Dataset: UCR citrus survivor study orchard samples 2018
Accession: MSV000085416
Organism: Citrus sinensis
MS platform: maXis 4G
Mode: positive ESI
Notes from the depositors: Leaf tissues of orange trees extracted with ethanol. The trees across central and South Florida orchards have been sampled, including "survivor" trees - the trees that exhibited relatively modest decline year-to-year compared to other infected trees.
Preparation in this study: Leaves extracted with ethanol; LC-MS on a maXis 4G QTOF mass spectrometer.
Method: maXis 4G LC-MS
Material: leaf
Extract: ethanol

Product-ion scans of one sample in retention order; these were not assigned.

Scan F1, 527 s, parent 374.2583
| Peak m/z | abundance |
| :-: | :-: |
| 81.0697 | 7 |
| 95.0864 | 3 |
| 105.0717 | 3 |
| 109.1021 | 3 |
| 119.0837 | 4 |
| 123.1162 | 4 |
| 131.0025 | 14 |
| 135.1147 | 4 |
| 149.0112 | 13 |
| 206.1255 | 7 |
| 243.1490 | 3 |
| 263.2398 | 8 |
| 319.1960 | 21 |
| 320.1986 | 4 |
| 337.2049 | 30 |
| 338.2058 | 6 |
| 341.2000 | 3 |
| 374.2581 | 100 |

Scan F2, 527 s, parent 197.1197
| Peak m/z | abundance |
| :-: | :-: |
| 81.0693 | 10 |
| 93.0678 | 16 |
| 95.0838 | 19 |
| 97.0327 | 11 |
| 98.9757 | 19 |
| 100.9929 | 9 |
| 109.0729 | 8 |
| 109.1022 | 8 |
| 112.9929 | 8 |
| 131.0010 | 92 |
| 133.1030 | 20 |
| 135.1234 | 10 |
| 137.0608 | 9 |
| 143.9681 | 12 |
| 149.0132 | 100 |
| 165.1687 | 14 |
| 167.0256 | 22 |
| 197.1211 | 16 |

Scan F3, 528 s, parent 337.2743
| Peak m/z | abundance |
| :-: | :-: |
| 95.0855 | 16 |
| 109.1025 | 5 |
| 111.1187 | 5 |
| 117.0685 | 7 |
| 121.0995 | 7 |
| 123.0821 | 6 |
| 135.0817 | 5 |
| 137.1356 | 5 |
| 204.1936 | 5 |
| 245.2246 | 5 |
| 307.0881 | 5 |
| 315.1116 | 5 |
| 317.2235 | 5 |
| 319.2154 | 5 |
| 320.2618 | 5 |
| 335.1483 | 7 |
| 335.2129 | 5 |
| 337.2779 | 100 |

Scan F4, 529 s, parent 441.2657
| Peak m/z | abundance |
| :-: | :-: |
| 83.0852 | 5 |
| 85.1014 | 6 |
| 98.9845 | 7 |
| 123.0404 | 6 |
| 155.0097 | 13 |
| 159.0329 | 8 |
| 183.0423 | 70 |
| 189.1671 | 5 |
| 191.1791 | 4 |
| 229.0899 | 6 |
| 313.2752 | 100 |
| 314.2766 | 14 |
| 337.2088 | 13 |
| 338.2113 | 5 |
| 393.2259 | 6 |
| 439.1728 | 6 |
| 439.3533 | 5 |
| 441.2663 | 60 |

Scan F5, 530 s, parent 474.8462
| Peak m/z | abundance |
| :-: | :-: |
| 86.0965 | 100 |
| 121.1038 | 3 |
| 143.1199 | 4 |
| 154.1619 | 5 |
| 171.1138 | 6 |
| 185.1633 | 5 |
| 199.1802 | 7 |
| 213.1635 | 3 |
| 227.1758 | 17 |
| 284.1975 | 6 |
| 340.2624 | 7 |
| 351.2864 | 5 |
| 384.2670 | 3 |
| 418.3009 | 3 |
| 439.3498 | 3 |
| 455.3438 | 3 |
| 458.3754 | 3 |
| 473.2564 | 9 |

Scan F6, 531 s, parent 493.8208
| Peak m/z | abundance |
| :-: | :-: |
| 220.1055 | 1 |
| 231.0652 | 2 |
| 267.1008 | 1 |
| 285.1816 | 2 |
| 286.1434 | 1 |
| 310.1935 | 1 |
| 310.7016 | 1 |
| 315.0869 | 1 |
| 366.7372 | 3 |
| 419.1930 | 1 |
| 423.7809 | 1 |
| 430.2799 | 1 |
| 479.8224 | 2 |
| 480.3261 | 1 |
| 484.8124 | 3 |
| 491.3030 | 14 |
| 492.3009 | 3 |
| 493.8195 | 100 |

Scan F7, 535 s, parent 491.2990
| Peak m/z | abundance |
| :-: | :-: |
| 229.0843 | 3 |
| 233.1744 | 3 |
| 244.0676 | 3 |
| 265.0748 | 3 |
| 309.0867 | 2 |
| 320.1168 | 4 |
| 365.1511 | 3 |
| 375.1703 | 2 |
| 376.1812 | 7 |
| 429.2429 | 2 |
| 431.3596 | 2 |
| 432.2381 | 9 |
| 448.2435 | 3 |
| 488.2868 | 4 |
| 488.3538 | 12 |
| 489.3155 | 9 |
| 489.3560 | 6 |
| 491.2993 | 100 |

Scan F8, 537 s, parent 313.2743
| Peak m/z | abundance |
| :-: | :-: |
| 81.0704 | 22 |
| 97.9916 | 12 |
| 99.1160 | 11 |
| 119.1152 | 9 |
| 121.1032 | 26 |
| 123.0403 | 10 |
| 190.0635 | 11 |
| 239.1070 | 10 |
| 239.2553 | 9 |
| 241.1590 | 11 |
| 250.1752 | 10 |
| 268.1386 | 13 |
| 270.2830 | 10 |
| 272.1978 | 11 |
| 311.1748 | 11 |
| 311.2182 | 15 |
| 311.2547 | 100 |
| 313.2714 | 65 |

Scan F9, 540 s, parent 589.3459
| Peak m/z | abundance |
| :-: | :-: |
| 91.0543 | 11 |
| 140.0673 | 4 |
| 175.1011 | 3 |
| 259.0961 | 3 |
| 289.1442 | 3 |
| 301.1334 | 4 |
| 308.1317 | 3 |
| 334.2315 | 2 |
| 338.1003 | 2 |
| 374.0502 | 2 |
| 514.3535 | 3 |
| 548.8635 | 2 |
| 586.3223 | 4 |
| 586.3810 | 8 |
| 586.8583 | 6 |
| 587.3695 | 12 |
| 587.4174 | 6 |
| 589.3465 | 100 |

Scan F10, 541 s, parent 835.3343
| Peak m/z | abundance |
| :-: | :-: |
| 213.0558 | 42 |
| 214.0577 | 12 |
| 251.0845 | 9 |
| 447.2166 | 15 |
| 459.1834 | 12 |
| 475.2136 | 21 |
| 489.2351 | 10 |
| 509.2586 | 22 |
| 531.2368 | 16 |
| 536.2422 | 9 |
| 547.2411 | 21 |
| 549.2468 | 10 |
| 575.2333 | 18 |
| 607.2539 | 93 |
| 608.2626 | 61 |
| 609.2708 | 15 |
| 803.3115 | 17 |
| 835.3320 | 100 |

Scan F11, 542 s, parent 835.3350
| Peak m/z | abundance |
| :-: | :-: |
| 213.0549 | 100 |
| 321.2055 | 13 |
| 447.1992 | 11 |
| 454.1698 | 12 |
| 475.1855 | 14 |
| 475.2181 | 21 |
| 509.2616 | 21 |
| 510.2679 | 10 |
| 535.2355 | 13 |
| 547.2307 | 19 |
| 548.2460 | 9 |
| 575.2342 | 13 |
| 589.2393 | 9 |
| 607.2544 | 59 |
| 608.2621 | 58 |
| 609.2653 | 28 |
| 622.2386 | 8 |
| 835.3298 | 99 |

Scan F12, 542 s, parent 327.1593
| Peak m/z | abundance |
| :-: | :-: |
| 203.0320 | 5 |
| 211.0750 | 4 |
| 213.0551 | 7 |
| 217.0535 | 4 |
| 225.0915 | 5 |
| 227.0732 | 5 |
| 239.0699 | 37 |
| 240.0796 | 3 |
| 241.0497 | 9 |
| 253.0857 | 7 |
| 255.0650 | 5 |
| 259.0928 | 6 |
| 271.0983 | 20 |
| 272.0977 | 7 |
| 285.1144 | 9 |
| 297.1129 | 13 |
| 298.1151 | 3 |
| 327.1617 | 100 |

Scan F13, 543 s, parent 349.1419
| Peak m/z | abundance |
| :-: | :-: |
| 109.1003 | 76 |
| 121.0846 | 67 |
| 123.0416 | 88 |
| 135.1151 | 88 |
| 147.0793 | 69 |
| 180.1454 | 64 |
| 225.1256 | 67 |
| 226.0966 | 60 |
| 230.0959 | 69 |
| 265.0688 | 86 |
| 267.8591 | 67 |
| 286.1526 | 98 |
| 289.1047 | 79 |
| 293.2126 | 81 |
| 325.6620 | 76 |
| 332.2549 | 76 |
| 337.0651 | 100 |
| 347.0175 | 60 |

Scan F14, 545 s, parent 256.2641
| Peak m/z | abundance |
| :-: | :-: |
| 161.0586 | 7 |
| 171.0814 | 3 |
| 185.0577 | 3 |
| 187.0399 | 5 |
| 189.0519 | 6 |
| 201.0537 | 8 |
| 203.0344 | 3 |
| 205.0482 | 25 |
| 217.0516 | 20 |
| 227.0709 | 15 |
| 229.0490 | 48 |
| 229.0866 | 3 |
| 231.0634 | 4 |
| 231.0956 | 7 |
| 239.2354 | 4 |
| 243.0660 | 14 |
| 244.0718 | 5 |
| 256.2644 | 100 |

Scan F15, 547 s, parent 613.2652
| Peak m/z | abundance |
| :-: | :-: |
| 153.0209 | 11 |
| 274.0733 | 10 |
| 281.0728 | 11 |
| 303.0851 | 10 |
| 408.1754 | 10 |
| 425.1888 | 11 |
| 440.2274 | 11 |
| 456.2145 | 12 |
| 483.2374 | 19 |
| 512.2391 | 13 |
| 569.2814 | 20 |
| 570.2456 | 25 |
| 571.2570 | 65 |
| 610.1722 | 12 |
| 610.4248 | 11 |
| 610.4682 | 11 |
| 611.2797 | 13 |
| 613.2681 | 100 |

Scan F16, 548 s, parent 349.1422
| Peak m/z | abundance |
| :-: | :-: |
| 93.0678 | 4 |
| 125.0953 | 5 |
| 159.1212 | 6 |
| 190.0861 | 5 |
| 193.1573 | 3 |
| 239.0317 | 4 |
| 244.1718 | 4 |
| 248.1320 | 6 |
| 263.1104 | 4 |
| 293.2175 | 7 |
| 302.0574 | 4 |
| 302.2963 | 5 |
| 311.1846 | 3 |
| 325.1027 | 3 |
| 339.7131 | 5 |
| 347.1942 | 6 |
| 347.2502 | 4 |
| 349.1454 | 100 |

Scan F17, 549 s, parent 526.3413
| Peak m/z | abundance |
| :-: | :-: |
| 89.0589 | 5 |
| 107.0706 | 3 |
| 111.1202 | 3 |
| 133.0864 | 3 |
| 134.1040 | 3 |
| 171.1755 | 3 |
| 277.0413 | 3 |
| 281.0793 | 3 |
| 287.1577 | 3 |
| 288.1745 | 3 |
| 330.7463 | 3 |
| 361.9165 | 4 |
| 377.2217 | 5 |
| 515.3551 | 4 |
| 523.3523 | 5 |
| 523.8800 | 3 |
| 524.2609 | 3 |
| 526.3420 | 100 |

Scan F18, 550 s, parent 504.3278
| Peak m/z | abundance |
| :-: | :-: |
| 83.0869 | 2 |
| 144.0748 | 2 |
| 155.1013 | 3 |
| 163.1477 | 2 |
| 188.0999 | 3 |
| 259.0976 | 3 |
| 290.0537 | 2 |
| 311.1437 | 2 |
| 347.1564 | 3 |
| 364.1481 | 2 |
| 465.3017 | 2 |
| 493.3338 | 3 |
| 501.3421 | 42 |
| 501.7932 | 4 |
| 501.8203 | 5 |
| 502.2835 | 3 |
| 502.3461 | 22 |
| 504.3286 | 100 |

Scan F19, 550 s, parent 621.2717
| Peak m/z | abundance |
| :-: | :-: |
| 419.2224 | 6 |
| 420.2289 | 3 |
| 433.2022 | 8 |
| 445.2011 | 4 |
| 446.2104 | 6 |
| 447.2155 | 7 |
| 448.2295 | 5 |
| 475.2076 | 4 |
| 519.2427 | 9 |
| 520.2407 | 4 |
| 522.2529 | 4 |
| 547.2295 | 8 |
| 548.2354 | 5 |
| 549.2374 | 4 |
| 577.2839 | 6 |
| 593.2786 | 10 |
| 594.2731 | 4 |
| 621.2714 | 100 |

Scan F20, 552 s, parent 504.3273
| Peak m/z | abundance |
| :-: | :-: |
| 125.0150 | 6 |
| 175.0427 | 6 |
| 177.0548 | 6 |
| 195.1194 | 5 |
| 219.0671 | 5 |
| 259.1017 | 8 |
| 273.0664 | 5 |
| 298.1671 | 5 |
| 310.0458 | 5 |
| 320.1799 | 8 |
| 321.2269 | 6 |
| 323.1021 | 5 |
| 358.6699 | 5 |
| 483.3683 | 6 |
| 501.3740 | 100 |
| 502.3452 | 26 |
| 502.3811 | 81 |
| 504.3254 | 72 |

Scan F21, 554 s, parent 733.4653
| Peak m/z | abundance |
| :-: | :-: |
| 319.0923 | 4 |
| 334.1178 | 30 |
| 335.1255 | 49 |
| 336.1303 | 10 |
| 353.2667 | 14 |
| 403.1890 | 100 |
| 404.1931 | 25 |
| 405.1930 | 3 |

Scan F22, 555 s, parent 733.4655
| Peak m/z | abundance |
| :-: | :-: |
| 295.1963 | 6 |
| 313.2087 | 5 |
| 319.0988 | 4 |
| 331.2150 | 6 |
| 334.1167 | 23 |
| 335.1254 | 36 |
| 336.1290 | 8 |
| 353.2674 | 11 |
| 403.1896 | 100 |
| 404.1945 | 33 |
| 405.1943 | 3 |
| 731.4387 | 16 |

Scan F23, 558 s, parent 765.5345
| Peak m/z | abundance |
| :-: | :-: |
| 761.5921 | 1 |
| 762.5886 | 1 |
| 763.4324 | 1 |
| 763.5059 | 1 |
| 765.5337 | 100 |

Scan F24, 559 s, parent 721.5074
| Peak m/z | abundance |
| :-: | :-: |
| 93.0698 | 1 |
| 147.1177 | 1 |
| 207.1402 | 2 |
| 261.2208 | 1 |
| 281.1748 | 3 |
| 282.1791 | 1 |
| 335.2597 | 4 |
| 336.2619 | 1 |
| 541.3893 | 9 |
| 542.3973 | 3 |
| 543.3960 | 1 |
| 559.4021 | 1 |
| 718.5602 | 1 |
| 721.5073 | 100 |

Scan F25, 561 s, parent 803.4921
| Peak m/z | abundance |
| :-: | :-: |
| 155.0677 | 4 |
| 215.1285 | 4 |
| 281.1219 | 4 |
| 317.2028 | 4 |
| 332.2583 | 3 |
| 345.2374 | 3 |
| 404.2077 | 3 |
| 465.2423 | 4 |
| 500.8259 | 53 |
| 501.3281 | 34 |
| 501.8285 | 9 |
| 509.2696 | 3 |
| 609.4523 | 4 |
| 769.4835 | 3 |
| 799.5452 | 6 |
| 800.5568 | 5 |
| 801.3892 | 3 |
| 803.4935 | 100 |

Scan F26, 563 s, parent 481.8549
| Peak m/z | abundance |
| :-: | :-: |
| 86.0970 | 100 |
| 143.1160 | 9 |
| 154.1582 | 9 |
| 199.1811 | 17 |
| 211.1799 | 11 |
| 227.1765 | 20 |
| 239.1746 | 6 |
| 251.0675 | 5 |
| 267.2464 | 5 |
| 284.1987 | 16 |
| 295.2385 | 5 |
| 340.2605 | 11 |
| 369.2853 | 12 |
| 397.2843 | 5 |
| 465.3468 | 5 |
| 466.3394 | 5 |
| 479.3468 | 8 |
| 480.3509 | 6 |

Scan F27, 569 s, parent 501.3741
| Peak m/z | abundance |
| :-: | :-: |
| 123.1170 | 2 |
| 135.0824 | 2 |
| 162.0803 | 1 |
| 177.1080 | 1 |
| 180.0863 | 1 |
| 229.0958 | 2 |
| 275.0627 | 1 |
| 379.2766 | 1 |
| 385.2612 | 1 |
| 481.3263 | 1 |
| 483.3285 | 1 |
| 497.3253 | 1 |
| 498.3337 | 1 |
| 498.3683 | 3 |
| 499.2268 | 1 |
| 499.2682 | 2 |
| 499.3533 | 10 |
| 501.3718 | 100 |

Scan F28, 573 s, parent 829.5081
| Peak m/z | abundance |
| :-: | :-: |
| 95.0841 | 3 |
| 97.0262 | 2 |
| 123.1159 | 2 |
| 163.0390 | 2 |
| 184.0814 | 2 |
| 243.0824 | 2 |
| 317.0933 | 2 |
| 333.1979 | 3 |
| 355.1053 | 2 |
| 501.3588 | 4 |
| 519.2953 | 6 |
| 520.2967 | 6 |
| 521.3167 | 3 |
| 529.2756 | 3 |
| 551.2806 | 6 |
| 667.4523 | 2 |
| 825.5668 | 2 |
| 829.5048 | 100 |

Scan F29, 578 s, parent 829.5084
| Peak m/z | abundance |
| :-: | :-: |
| 93.0295 | 3 |
| 147.1142 | 3 |
| 184.0768 | 3 |
| 217.1920 | 4 |
| 253.2150 | 3 |
| 313.2732 | 6 |
| 414.1780 | 3 |
| 414.3559 | 3 |
| 417.2880 | 4 |
| 436.3390 | 11 |
| 501.3596 | 3 |
| 519.2946 | 13 |
| 541.4453 | 7 |
| 551.2756 | 5 |
| 552.2911 | 3 |
| 809.3321 | 3 |
| 825.5388 | 3 |
| 829.5093 | 100 |

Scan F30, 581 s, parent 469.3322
| Peak m/z | abundance |
| :-: | :-: |
| 121.1012 | 20 |
| 134.1043 | 23 |
| 145.1029 | 16 |
| 149.1288 | 16 |
| 188.1131 | 19 |
| 197.1309 | 16 |
| 249.1634 | 18 |
| 320.2518 | 22 |
| 363.2641 | 31 |
| 381.2784 | 34 |
| 425.3347 | 21 |
| 427.2313 | 22 |
| 433.3194 | 22 |
| 434.3200 | 18 |
| 451.3265 | 18 |
| 467.3151 | 27 |
| 467.3660 | 17 |
| 469.3352 | 100 |

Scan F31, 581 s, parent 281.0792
| Peak m/z | abundance |
| :-: | :-: |
| 79.0509 | 17 |
| 84.9631 | 12 |
| 86.0576 | 20 |
| 107.0854 | 16 |
| 111.0794 | 13 |
| 122.1033 | 11 |
| 125.0983 | 21 |
| 125.1350 | 21 |
| 128.1088 | 13 |
| 149.0022 | 21 |
| 149.1362 | 18 |
| 165.1602 | 13 |
| 173.1276 | 12 |
| 184.1674 | 18 |
| 217.0523 | 13 |
| 277.1888 | 13 |
| 279.1621 | 13 |
| 281.0814 | 100 |

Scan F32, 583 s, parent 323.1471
| Peak m/z | abundance |
| :-: | :-: |
| 99.0780 | 7 |
| 123.0416 | 13 |
| 150.0636 | 12 |
| 187.9682 | 6 |
| 205.0925 | 9 |
| 209.0936 | 7 |
| 215.8877 | 7 |
| 235.0820 | 7 |
| 241.0482 | 7 |
| 261.1445 | 9 |
| 265.2463 | 6 |
| 271.0956 | 9 |
| 281.0791 | 30 |
| 294.0727 | 9 |
| 297.1011 | 7 |
| 299.0909 | 9 |
| 321.1302 | 7 |
| 323.1477 | 100 |

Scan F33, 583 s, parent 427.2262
| Peak m/z | abundance |
| :-: | :-: |
| 84.9595 | 2 |
| 91.0516 | 2 |
| 95.0861 | 5 |
| 155.0273 | 2 |
| 159.1160 | 3 |
| 165.0918 | 5 |
| 205.1969 | 3 |
| 251.2181 | 2 |
| 297.1140 | 2 |
| 301.0775 | 2 |
| 347.1319 | 3 |
| 392.4097 | 2 |
| 409.3539 | 3 |
| 425.1885 | 3 |
| 425.2774 | 2 |
| 425.3482 | 3 |
| 425.3866 | 3 |
| 427.2249 | 100 |

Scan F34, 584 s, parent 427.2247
| Peak m/z | abundance |
| :-: | :-: |
| 81.0707 | 6 |
| 95.0856 | 4 |
| 121.1024 | 4 |
| 143.0841 | 5 |
| 149.0941 | 4 |
| 163.1518 | 6 |
| 165.0926 | 29 |
| 173.1349 | 4 |
| 191.1810 | 5 |
| 205.1215 | 5 |
| 205.1602 | 5 |
| 231.2216 | 5 |
| 313.1456 | 4 |
| 357.2803 | 4 |
| 424.7494 | 4 |
| 425.2088 | 9 |
| 425.3412 | 4 |
| 427.2263 | 100 |

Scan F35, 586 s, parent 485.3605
| Peak m/z | abundance |
| :-: | :-: |
| 135.1149 | 3 |
| 163.1431 | 3 |
| 177.1293 | 4 |
| 205.0873 | 3 |
| 223.0962 | 4 |
| 229.0826 | 4 |
| 259.0989 | 6 |
| 311.2058 | 3 |
| 313.2000 | 3 |
| 315.3127 | 3 |
| 389.1311 | 3 |
| 428.8678 | 3 |
| 465.0582 | 3 |
| 469.2704 | 3 |
| 478.8752 | 3 |
| 483.3326 | 7 |
| 483.3759 | 10 |
| 485.3592 | 100 |

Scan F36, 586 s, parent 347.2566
| Peak m/z | abundance |
| :-: | :-: |
| 95.0856 | 2 |
| 97.0748 | 2 |
| 109.1016 | 4 |
| 112.1234 | 3 |
| 113.1273 | 2 |
| 135.0428 | 2 |
| 198.0531 | 3 |
| 225.0509 | 2 |
| 231.1360 | 2 |
| 253.2548 | 2 |
| 254.2579 | 4 |
| 260.2524 | 2 |
| 296.1171 | 3 |
| 312.0397 | 2 |
| 328.2935 | 5 |
| 330.0735 | 3 |
| 345.2827 | 4 |
| 347.2559 | 100 |

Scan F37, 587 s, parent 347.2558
| Peak m/z | abundance |
| :-: | :-: |
| 81.0304 | 3 |
| 83.0826 | 5 |
| 95.0845 | 3 |
| 108.0236 | 3 |
| 108.0864 | 3 |
| 130.9971 | 4 |
| 141.1251 | 4 |
| 177.0049 | 4 |
| 210.1610 | 5 |
| 271.2585 | 3 |
| 279.9656 | 3 |
| 323.7000 | 3 |
| 326.6742 | 3 |
| 329.1882 | 4 |
| 329.2921 | 4 |
| 330.0802 | 3 |
| 345.2486 | 4 |
| 347.2563 | 100 |

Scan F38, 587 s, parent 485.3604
| Peak m/z | abundance |
| :-: | :-: |
| 119.0891 | 49 |
| 135.1245 | 45 |
| 137.0965 | 42 |
| 163.1445 | 47 |
| 187.0385 | 41 |
| 223.1109 | 42 |
| 259.0963 | 51 |
| 325.1401 | 50 |
| 386.3024 | 55 |
| 427.3523 | 46 |
| 458.1492 | 42 |
| 470.3388 | 46 |
| 482.3581 | 100 |
| 483.2025 | 64 |
| 483.3383 | 47 |
| 483.3689 | 65 |
| 483.4114 | 46 |
| 483.8188 | 67 |

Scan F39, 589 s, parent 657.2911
| Peak m/z | abundance |
| :-: | :-: |
| 427.2225 | 28 |
| 465.2354 | 14 |
| 480.2473 | 20 |
| 481.2356 | 15 |
| 482.2291 | 24 |
| 496.2515 | 23 |
| 511.2364 | 14 |
| 523.2424 | 30 |
| 525.2363 | 13 |
| 541.2474 | 24 |
| 583.2781 | 14 |
| 584.2725 | 22 |
| 611.2529 | 100 |
| 612.2524 | 19 |
| 613.3021 | 57 |
| 614.3129 | 26 |
| 655.4153 | 15 |
| 657.2887 | 20 |

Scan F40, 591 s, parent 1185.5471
| Peak m/z | abundance |
| :-: | :-: |
| 255.0120 | 3 |
| 342.0649 | 4 |
| 427.2294 | 3 |
| 533.2543 | 10 |
| 534.2534 | 5 |
| 592.2837 | 4 |
| 593.2201 | 4 |
| 593.2791 | 100 |
| 594.2824 | 36 |
| 595.2845 | 12 |

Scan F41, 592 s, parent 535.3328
| Peak m/z | abundance |
| :-: | :-: |
| 138.0668 | 4 |
| 153.0929 | 3 |
| 168.0831 | 5 |
| 180.0785 | 3 |
| 181.0864 | 9 |
| 182.1015 | 5 |
| 184.1125 | 4 |
| 194.0060 | 3 |
| 195.1055 | 4 |
| 196.1131 | 28 |
| 208.1479 | 3 |
| 252.1761 | 100 |
| 253.1754 | 19 |
| 269.1329 | 4 |
| 281.0775 | 3 |
| 345.2178 | 3 |
| 477.3367 | 4 |
| 532.8588 | 3 |

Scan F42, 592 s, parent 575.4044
| Peak m/z | abundance |
| :-: | :-: |
| 86.0966 | 100 |
| 183.1494 | 14 |
| 199.1815 | 19 |
| 211.1406 | 11 |
| 227.1768 | 9 |
| 245.1258 | 6 |
| 324.2266 | 9 |
| 340.2571 | 7 |
| 345.2390 | 5 |
| 349.1380 | 11 |
| 409.3152 | 5 |
| 462.3223 | 10 |
| 462.8204 | 6 |
| 518.8785 | 9 |
| 519.3635 | 11 |
| 519.8634 | 7 |
| 557.4344 | 7 |
| 573.4042 | 5 |

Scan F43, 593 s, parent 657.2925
| Peak m/z | abundance |
| :-: | :-: |
| 107.0870 | 45 |
| 137.1353 | 41 |
| 235.1353 | 45 |
| 393.1744 | 36 |
| 422.2066 | 41 |
| 438.2458 | 36 |
| 465.2380 | 48 |
| 511.2143 | 36 |
| 525.1876 | 43 |
| 576.2573 | 41 |
| 584.2697 | 83 |
| 611.2551 | 98 |
| 612.2534 | 51 |
| 613.3005 | 94 |
| 615.2742 | 43 |
| 637.2725 | 45 |
| 637.3164 | 100 |
| 655.4037 | 63 |

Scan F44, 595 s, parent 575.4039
| Peak m/z | abundance |
| :-: | :-: |
| 86.0959 | 100 |
| 87.1007 | 7 |
| 120.0792 | 10 |
| 183.1494 | 9 |
| 199.1797 | 8 |
| 211.1439 | 15 |
| 227.1767 | 24 |
| 261.1767 | 5 |
| 301.2058 | 8 |
| 324.2254 | 6 |
| 340.2588 | 9 |
| 349.1452 | 8 |
| 405.7774 | 6 |
| 437.3131 | 9 |
| 462.3103 | 8 |
| 462.8222 | 6 |
| 518.8653 | 13 |
| 573.4227 | 9 |

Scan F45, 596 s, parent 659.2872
| Peak m/z | abundance |
| :-: | :-: |
| 121.1057 | 3 |
| 137.0992 | 4 |
| 229.0880 | 5 |
| 262.1048 | 4 |
| 309.1801 | 4 |
| 313.2020 | 9 |
| 331.2178 | 3 |
| 401.3038 | 3 |
| 404.3340 | 3 |
| 413.8476 | 3 |
| 479.3066 | 3 |
| 584.2818 | 5 |
| 599.8719 | 4 |
| 657.2760 | 6 |
| 657.3231 | 4 |
| 657.3868 | 5 |
| 657.4313 | 8 |
| 659.2882 | 100 |

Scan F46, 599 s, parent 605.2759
| Peak m/z | abundance |
| :-: | :-: |
| 345.2393 | 3 |
| 349.1399 | 4 |
| 429.2063 | 3 |
| 445.2368 | 4 |
| 446.2386 | 3 |
| 459.2174 | 3 |
| 460.2268 | 3 |
| 472.2220 | 3 |
| 473.2312 | 5 |
| 474.2391 | 7 |
| 487.2462 | 13 |
| 488.2512 | 5 |
| 515.2395 | 3 |
| 531.2432 | 8 |
| 532.2481 | 7 |
| 533.2528 | 16 |
| 534.2579 | 7 |
| 605.2756 | 100 |

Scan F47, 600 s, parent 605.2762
| Peak m/z | abundance |
| :-: | :-: |
| 177.1126 | 3 |
| 349.1404 | 5 |
| 429.2061 | 4 |
| 430.2207 | 3 |
| 445.2430 | 3 |
| 459.2469 | 5 |
| 473.2324 | 10 |
| 474.2397 | 10 |
| 475.2375 | 3 |
| 487.2467 | 11 |
| 488.2591 | 6 |
| 515.2435 | 3 |
| 531.2407 | 9 |
| 532.2387 | 4 |
| 533.2556 | 16 |
| 534.2589 | 8 |
| 603.3539 | 3 |
| 605.2767 | 100 |

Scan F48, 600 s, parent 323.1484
| Peak m/z | abundance |
| :-: | :-: |
| 149.1318 | 8 |
| 181.0716 | 8 |
| 182.0755 | 7 |
| 183.0886 | 11 |
| 186.0609 | 7 |
| 209.0797 | 7 |
| 212.0872 | 12 |
| 213.0564 | 9 |
| 239.0726 | 7 |
| 241.0506 | 10 |
| 254.0937 | 19 |
| 281.0794 | 38 |
| 282.0812 | 15 |
| 284.1264 | 8 |
| 297.1103 | 12 |
| 302.7173 | 8 |
| 321.2248 | 7 |
| 323.1485 | 100 |

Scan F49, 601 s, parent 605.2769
| Peak m/z | abundance |
| :-: | :-: |
| 145.1056 | 5 |
| 193.0906 | 8 |
| 224.1542 | 7 |
| 349.1379 | 12 |
| 429.2047 | 12 |
| 444.2263 | 12 |
| 445.1993 | 7 |
| 459.2530 | 10 |
| 473.2187 | 7 |
| 487.2531 | 14 |
| 488.2463 | 7 |
| 531.2349 | 9 |
| 533.2548 | 15 |
| 534.2593 | 12 |
| 547.2339 | 6 |
| 602.4360 | 6 |
| 603.4420 | 12 |
| 605.2780 | 100 |

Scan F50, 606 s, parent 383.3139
| Peak m/z | abundance |
| :-: | :-: |
| 147.0446 | 1 |
| 169.1009 | 2 |
| 203.0711 | 2 |
| 229.0464 | 2 |
| 242.0608 | 2 |
| 243.0618 | 2 |
| 251.0927 | 1 |
| 312.0912 | 2 |
| 313.1479 | 10 |
| 314.1460 | 1 |
| 327.2043 | 2 |
| 331.0183 | 1 |
| 341.2863 | 2 |
| 342.1915 | 2 |
| 381.1653 | 2 |
| 381.2075 | 3 |
| 381.3006 | 13 |
| 383.3145 | 100 |

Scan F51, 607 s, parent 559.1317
| Peak m/z | abundance |
| :-: | :-: |
| 191.1050 | 3 |
| 209.0301 | 4 |
| 209.0921 | 3 |
| 225.0401 | 7 |
| 237.1109 | 3 |
| 259.0925 | 4 |
| 261.1627 | 3 |
| 357.0676 | 4 |
| 371.1010 | 4 |
| 373.0946 | 9 |
| 394.2253 | 3 |
| 415.3134 | 3 |
| 439.2191 | 3 |
| 540.6619 | 3 |
| 557.2597 | 3 |
| 557.3240 | 8 |
| 557.3709 | 18 |
| 559.1311 | 100 |

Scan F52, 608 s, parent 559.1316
| Peak m/z | abundance |
| :-: | :-: |
| 121.1019 | 10 |
| 197.0797 | 11 |
| 211.0849 | 10 |
| 223.0628 | 10 |
| 247.0234 | 10 |
| 301.0685 | 14 |
| 313.2068 | 9 |
| 352.0648 | 10 |
| 357.0794 | 12 |
| 373.1140 | 23 |
| 418.2219 | 10 |
| 483.2204 | 9 |
| 517.3364 | 11 |
| 519.3436 | 15 |
| 520.3862 | 14 |
| 557.2891 | 18 |
| 557.3676 | 20 |
| 559.1298 | 100 |

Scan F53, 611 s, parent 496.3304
| Peak m/z | abundance |
| :-: | :-: |
| 87.1108 | 3 |
| 93.0640 | 3 |
| 112.0142 | 3 |
| 149.0818 | 3 |
| 149.9971 | 3 |
| 150.0893 | 3 |
| 156.0592 | 3 |
| 166.0995 | 3 |
| 186.0583 | 4 |
| 195.2119 | 3 |
| 233.0419 | 3 |
| 251.1206 | 4 |
| 351.1808 | 3 |
| 476.3542 | 5 |
| 493.2525 | 5 |
| 493.3318 | 6 |
| 494.3285 | 6 |
| 496.3293 | 100 |

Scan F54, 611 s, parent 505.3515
| Peak m/z | abundance |
| :-: | :-: |
| 83.0854 | 6 |
| 87.0414 | 6 |
| 148.0405 | 6 |
| 165.0892 | 9 |
| 193.0912 | 6 |
| 251.0674 | 8 |
| 281.0809 | 15 |
| 325.2279 | 7 |
| 347.3358 | 6 |
| 445.3593 | 6 |
| 446.6628 | 6 |
| 474.8395 | 7 |
| 482.7947 | 10 |
| 502.3297 | 9 |
| 503.3297 | 18 |
| 503.3699 | 10 |
| 503.4162 | 8 |
| 505.3467 | 100 |

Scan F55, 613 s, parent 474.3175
| Peak m/z | abundance |
| :-: | :-: |
| 81.0673 | 7 |
| 109.0998 | 7 |
| 125.1326 | 9 |
| 150.0895 | 9 |
| 151.0820 | 10 |
| 176.9647 | 7 |
| 218.1577 | 7 |
| 242.9713 | 8 |
| 256.1007 | 9 |
| 363.1539 | 7 |
| 387.2217 | 8 |
| 405.2329 | 12 |
| 417.3438 | 8 |
| 441.3989 | 7 |
| 452.7079 | 7 |
| 471.3785 | 8 |
| 472.3529 | 16 |
| 474.3201 | 100 |

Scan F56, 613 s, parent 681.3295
| Peak m/z | abundance |
| :-: | :-: |
| 113.0639 | 17 |
| 123.0420 | 21 |
| 137.0618 | 22 |
| 181.0834 | 18 |
| 228.9381 | 19 |
| 267.1379 | 17 |
| 351.2116 | 17 |
| 405.2293 | 30 |
| 474.2190 | 18 |
| 487.2129 | 24 |
| 575.2629 | 79 |
| 609.7606 | 18 |
| 635.2908 | 100 |
| 636.2897 | 26 |
| 677.4283 | 18 |
| 677.5078 | 19 |
| 679.3887 | 19 |
| 679.4454 | 25 |

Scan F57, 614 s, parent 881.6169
| Peak m/z | abundance |
| :-: | :-: |
| 80.9513 | 2 |
| 177.0946 | 1 |
| 297.9780 | 1 |
| 373.0497 | 1 |
| 407.3474 | 1 |
| 434.3195 | 1 |
| 513.3531 | 1 |
| 518.7690 | 1 |
| 520.3597 | 2 |
| 531.2839 | 1 |
| 574.2230 | 1 |
| 657.2609 | 2 |
| 658.2742 | 4 |
| 780.5316 | 1 |
| 877.6746 | 2 |
| 878.5071 | 2 |
| 879.3332 | 1 |
| 881.6155 | 100 |

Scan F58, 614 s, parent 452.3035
| Peak m/z | abundance |
| :-: | :-: |
| 95.0855 | 7 |
| 159.1172 | 7 |
| 168.0477 | 4 |
| 217.1564 | 4 |
| 234.1263 | 4 |
| 259.1664 | 4 |
| 367.3332 | 5 |
| 368.3442 | 4 |
| 382.3100 | 6 |
| 387.2321 | 4 |
| 409.3100 | 4 |
| 411.1068 | 4 |
| 414.3500 | 4 |
| 415.3493 | 4 |
| 431.2554 | 4 |
| 431.3520 | 4 |
| 449.4296 | 4 |
| 452.3031 | 100 |

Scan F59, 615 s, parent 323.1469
| Peak m/z | abundance |
| :-: | :-: |
| 154.0716 | 16 |
| 155.0394 | 9 |
| 183.0825 | 13 |
| 194.9920 | 10 |
| 203.0224 | 10 |
| 211.0760 | 18 |
| 239.0738 | 12 |
| 241.0478 | 35 |
| 254.0944 | 16 |
| 255.0676 | 19 |
| 261.2615 | 9 |
| 281.0760 | 56 |
| 282.0988 | 14 |
| 297.1071 | 15 |
| 299.0887 | 16 |
| 321.1298 | 12 |
| 321.2389 | 12 |
| 323.1447 | 100 |

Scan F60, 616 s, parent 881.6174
| Peak m/z | abundance |
| :-: | :-: |
| 116.0308 | 5 |
| 162.9077 | 6 |
| 286.1495 | 5 |
| 377.2346 | 6 |
| 381.2993 | 35 |
| 382.2990 | 16 |
| 383.2608 | 10 |
| 519.3810 | 6 |
| 521.2272 | 5 |
| 523.3820 | 8 |
| 525.3573 | 13 |
| 529.2877 | 6 |
| 531.2706 | 5 |
| 636.2979 | 6 |
| 772.9282 | 5 |
| 878.5732 | 9 |
| 879.6345 | 6 |
| 881.6160 | 100 |

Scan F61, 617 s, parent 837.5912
| Peak m/z | abundance |
| :-: | :-: |
| 209.0855 | 1 |
| 252.0658 | 2 |
| 267.2534 | 2 |
| 279.2379 | 1 |
| 381.3006 | 11 |
| 382.2939 | 2 |
| 476.3965 | 1 |
| 477.3333 | 3 |
| 478.3497 | 2 |
| 479.3538 | 6 |
| 480.3583 | 6 |
| 481.3615 | 7 |
| 483.3393 | 1 |
| 483.3896 | 3 |
| 485.3816 | 2 |
| 541.8594 | 2 |
| 833.6146 | 2 |
| 837.5894 | 100 |

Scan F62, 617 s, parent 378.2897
| Peak m/z | abundance |
| :-: | :-: |
| 83.0794 | 5 |
| 131.0030 | 14 |
| 149.1275 | 6 |
| 159.1193 | 5 |
| 215.0369 | 8 |
| 223.0494 | 7 |
| 245.1584 | 12 |
| 259.0963 | 10 |
| 267.2661 | 7 |
| 313.1405 | 11 |
| 323.2241 | 24 |
| 324.2328 | 12 |
| 341.2361 | 22 |
| 341.2726 | 5 |
| 341.3093 | 16 |
| 342.2388 | 15 |
| 359.2479 | 18 |
| 378.2915 | 100 |

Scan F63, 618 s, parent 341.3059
| Peak m/z | abundance |
| :-: | :-: |
| 81.0707 | 7 |
| 85.1038 | 6 |
| 95.0832 | 9 |
| 122.0644 | 8 |
| 123.1156 | 13 |
| 145.1037 | 6 |
| 156.0610 | 6 |
| 170.0637 | 6 |
| 181.0898 | 6 |
| 184.9874 | 6 |
| 193.0878 | 6 |
| 193.2303 | 6 |
| 199.0041 | 7 |
| 215.2068 | 7 |
| 251.1187 | 6 |
| 281.0872 | 9 |
| 310.0712 | 7 |
| 341.3033 | 100 |

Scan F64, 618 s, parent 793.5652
| Peak m/z | abundance |
| :-: | :-: |
| 123.1153 | 1 |
| 157.1105 | 1 |
| 204.0918 | 1 |
| 247.1735 | 1 |
| 275.1953 | 1 |
| 323.2206 | 1 |
| 341.2233 | 1 |
| 359.2487 | 1 |
| 395.1906 | 1 |
| 437.1971 | 4 |
| 438.3301 | 1 |
| 485.2863 | 1 |
| 669.5375 | 1 |
| 755.6038 | 1 |
| 789.6097 | 1 |
| 791.5117 | 1 |
| 791.5760 | 1 |
| 793.5662 | 100 |

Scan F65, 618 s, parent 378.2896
| Peak m/z | abundance |
| :-: | :-: |
| 112.0309 | 21 |
| 121.0278 | 20 |
| 130.9986 | 24 |
| 179.1460 | 24 |
| 201.1185 | 22 |
| 223.0458 | 24 |
| 245.1599 | 18 |
| 257.0820 | 35 |
| 313.1469 | 50 |
| 323.2245 | 21 |
| 333.1728 | 18 |
| 337.1820 | 22 |
| 341.2394 | 22 |
| 341.2940 | 29 |
| 354.2006 | 20 |
| 359.2561 | 26 |
| 367.3045 | 21 |
| 378.2939 | 100 |

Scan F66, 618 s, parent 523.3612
| Peak m/z | abundance |
| :-: | :-: |
| 82.9766 | 4 |
| 123.0441 | 12 |
| 129.0524 | 4 |
| 163.9024 | 4 |
| 177.0951 | 4 |
| 181.0824 | 6 |
| 195.0952 | 4 |
| 211.0928 | 7 |
| 275.1207 | 4 |
| 479.3555 | 8 |
| 485.3617 | 4 |
| 520.3582 | 12 |
| 520.4087 | 7 |
| 520.8492 | 9 |
| 521.3167 | 4 |
| 521.3627 | 13 |
| 521.7863 | 4 |
| 523.3619 | 100 |

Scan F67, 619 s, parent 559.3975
| Peak m/z | abundance |
| :-: | :-: |
| 95.0870 | 4 |
| 151.0725 | 4 |
| 153.1094 | 6 |
| 185.1312 | 6 |
| 189.1193 | 5 |
| 200.0678 | 4 |
| 209.0896 | 4 |
| 213.0354 | 4 |
| 255.2284 | 4 |
| 292.9767 | 4 |
| 341.2300 | 5 |
| 351.3546 | 4 |
| 384.2969 | 4 |
| 438.3371 | 4 |
| 495.1756 | 4 |
| 501.3633 | 6 |
| 536.0987 | 4 |
| 559.3978 | 100 |

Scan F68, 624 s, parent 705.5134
| Peak m/z | abundance |
| :-: | :-: |
| 95.0846 | 4 |
| 123.1192 | 2 |
| 137.0562 | 4 |
| 194.1276 | 3 |
| 259.1071 | 4 |
| 281.0814 | 15 |
| 282.0809 | 8 |
| 349.2879 | 3 |
| 369.2414 | 3 |
| 467.3482 | 3 |
| 480.1681 | 3 |
| 575.4908 | 3 |
| 659.2091 | 3 |
| 675.2817 | 3 |
| 683.9650 | 4 |
| 702.5098 | 3 |
| 703.4894 | 6 |
| 705.5125 | 100 |

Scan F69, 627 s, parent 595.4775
| Peak m/z | abundance |
| :-: | :-: |
| 89.0607 | 52 |
| 133.0859 | 72 |
| 164.1165 | 23 |
| 177.1135 | 39 |
| 203.1458 | 15 |
| 313.3097 | 15 |
| 407.2490 | 24 |
| 417.2107 | 20 |
| 463.2261 | 17 |
| 505.2279 | 30 |
| 533.2533 | 30 |
| 549.2764 | 16 |
| 578.3010 | 38 |
| 579.2840 | 18 |
| 592.2755 | 16 |
| 593.2812 | 100 |
| 593.3981 | 16 |
| 595.4831 | 60 |

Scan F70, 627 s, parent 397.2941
| Peak m/z | abundance |
| :-: | :-: |
| 95.0854 | 22 |
| 109.1029 | 15 |
| 142.9973 | 12 |
| 165.1581 | 18 |
| 173.1353 | 23 |
| 176.1494 | 13 |
| 187.0971 | 13 |
| 207.1042 | 13 |
| 226.9515 | 12 |
| 229.0939 | 13 |
| 263.2415 | 13 |
| 280.1761 | 13 |
| 319.1875 | 13 |
| 345.2356 | 16 |
| 395.1973 | 14 |
| 395.3003 | 19 |
| 395.3786 | 12 |
| 397.2891 | 100 |

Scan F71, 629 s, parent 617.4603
| Peak m/z | abundance |
| :-: | :-: |
| 153.0925 | 4 |
| 294.9803 | 4 |
| 295.7196 | 5 |
| 325.1674 | 4 |
| 325.2444 | 4 |
| 387.2907 | 5 |
| 420.2907 | 5 |
| 454.2184 | 4 |
| 477.3016 | 4 |
| 491.3763 | 8 |
| 548.3755 | 5 |
| 554.9568 | 4 |
| 586.4116 | 4 |
| 614.3152 | 6 |
| 614.9395 | 4 |
| 615.3062 | 5 |
| 615.3895 | 12 |
| 617.4609 | 100 |

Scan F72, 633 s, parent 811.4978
| Peak m/z | abundance |
| :-: | :-: |
| 184.0734 | 10 |
| 219.1752 | 3 |
| 225.1123 | 3 |
| 228.0437 | 3 |
| 321.2115 | 3 |
| 335.2621 | 3 |
| 486.1594 | 4 |
| 519.2900 | 6 |
| 520.3004 | 5 |
| 533.2689 | 4 |
| 534.2735 | 5 |
| 545.6465 | 3 |
| 768.5240 | 3 |
| 807.5267 | 4 |
| 807.5938 | 3 |
| 808.5418 | 6 |
| 809.5255 | 3 |
| 811.4976 | 100 |

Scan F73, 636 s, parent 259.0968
| Peak m/z | abundance |
| :-: | :-: |
| 171.0796 | 2 |
| 189.0547 | 6 |
| 199.0766 | 2 |
| 201.0538 | 4 |
| 202.0226 | 1 |
| 203.0374 | 2 |
| 205.0510 | 5 |
| 206.0546 | 1 |
| 213.0533 | 2 |
| 217.0478 | 3 |
| 217.0881 | 2 |
| 218.0584 | 1 |
| 227.0684 | 6 |
| 229.0479 | 16 |
| 230.0526 | 2 |
| 243.0658 | 5 |
| 244.0723 | 2 |
| 259.0970 | 100 |

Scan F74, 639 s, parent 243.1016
| Peak m/z | abundance |
| :-: | :-: |
| 94.0218 | 14 |
| 131.0486 | 14 |
| 132.0554 | 10 |
| 159.0384 | 29 |
| 170.0683 | 12 |
| 172.0580 | 14 |
| 174.9851 | 11 |
| 177.0584 | 10 |
| 189.0582 | 100 |
| 190.0603 | 18 |
| 199.1243 | 17 |
| 200.0427 | 10 |
| 201.0598 | 18 |
| 210.0684 | 23 |
| 211.1246 | 15 |
| 233.9086 | 12 |
| 238.8747 | 12 |
| 243.1034 | 68 |
